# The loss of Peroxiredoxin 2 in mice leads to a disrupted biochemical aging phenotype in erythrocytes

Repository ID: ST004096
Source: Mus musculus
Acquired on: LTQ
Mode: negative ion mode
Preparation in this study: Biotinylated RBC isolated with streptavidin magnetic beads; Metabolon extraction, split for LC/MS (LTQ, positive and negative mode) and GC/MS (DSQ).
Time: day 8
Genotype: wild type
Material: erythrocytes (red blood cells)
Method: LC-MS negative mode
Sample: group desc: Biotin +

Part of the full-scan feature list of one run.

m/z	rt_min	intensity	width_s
645.0	5.01	1.8e4	2
339.3	5.01	2.8e4	2
474.7	5.02	8.7e4	2
412.9	5.02	3.8e4	2
257.2	5.04	2.2e4	3
407.3	5.06	1.3e5	2
211.1	5.06	2.2e4	2
447.2	5.06	3.1e4	2
279.2	5.07	7.7e4	2
271.3	5.07	5.2e4	2
449.2	5.07	1.9e4	1
292.0	5.07	1.8e4	2
339.2	5.08	1.1e5	2
377.7	5.11	4.1e4	2
316.2	5.11	2.5e4	2
341.1	5.11	2.0e4	2
277.2	5.12	7.0e5	2
338.7	5.12	3.0e5	2
194.2	5.12	4.6e4	2
185.2	5.12	3.8e4	20
353.3	5.13	1.9e4	2
337.6	5.13	1.5e4	2
149.2	5.13	4.4e4	2
249.2	5.14	3.0e5	2
310.8	5.14	2.9e5	2
310.2	5.14	4.7e4	3
301.1	5.14	2.5e4	3
263.2	5.14	2.2e4	2
742.2	5.15	3.8e4	2
362.8	5.16	4.2e4	2
367.3	5.17	7.0e4	3
726.2	5.17	1.6e4	3
266.4	5.18	1.6e4	3
290.2	5.18	2.1e4	2
355.3	5.19	1.7e4	2
463.5	5.20	2.6e4	2
402.1	5.20	2.4e4	3
305.2	5.20	1.6e4	2
222.4	5.21	3.5e4	2
399.1	5.21	1.7e4	4
381.3	5.21	3.5e5	2
398.1	5.21	1.8e4	2
199.2	5.22	4.5e5	2
367.4	5.22	2.7e4	2
646.1	5.23	2.3e5	2
359.2	5.23	2.8e4	3
235.2	5.23	1.7e4	3
644.2	5.23	1.7e4	3
633.1	5.23	1.6e4	2
322.6	5.23	1.6e4	3
269.3	5.24	3.7e4	4
455.3	5.25	4.2e4	2
474.4	5.25	3.1e4	2
387.0	5.25	2.3e4	2
456.6	5.26	5.0e5	2
412.8	5.26	1.0e5	1
395.4	5.26	5.1e4	3
453.2	5.26	3.4e4	2
417.2	5.26	3.0e4	2
397.3	5.26	2.9e4	3
444.2	5.26	2.6e4	2
488.2	5.26	2.2e4	2
326.3	5.26	2.0e4	3
357.0	5.26	4.1e4	3
265.2	5.26	3.5e4	2
175.1	5.26	2.1e4	58
412.1	5.26	1.7e4	2
371.2	5.26	1.7e4	3
327.2	5.26	1.7e4	2
297.3	5.27	8.4e4	4
296.3	5.27	8.0e4	2
225.2	5.27	5.0e4	2
227.3	5.27	4.2e4	4
250.4	5.27	3.2e4	2
358.8	5.27	3.0e4	4
418.3	5.27	2.2e4	4
295.3	5.27	2.1e4	3
249.2	5.27	1.7e4	3
298.2	5.28	3.3e4	4
818.1	5.28	2.2e4	17
238.4	5.28	1.6e4	2
109.1	5.28	1.6e4	28
475.2	5.28	4.7e4	2
361.2	5.28	3.1e4	2
274.1	5.28	3.0e4	2
339.4	5.28	2.8e4	3
119.1	5.28	2.2e4	2
499.9	5.28	1.8e4	2
289.2	5.28	1.7e4	5
748.1	5.28	1.6e4	2
213.2	5.29	3.9e7	2
426.9	5.29	2.1e6	2
258.9	5.29	5.5e5	2
426.2	5.29	5.1e5	2
307.1	5.29	3.0e4	2
328.5	5.29	2.9e4	4
468.3	5.29	2.3e4	2
233.2	5.29	2.3e4	2
217.3	5.29	2.1e4	2
622.4	5.29	2.1e4	3
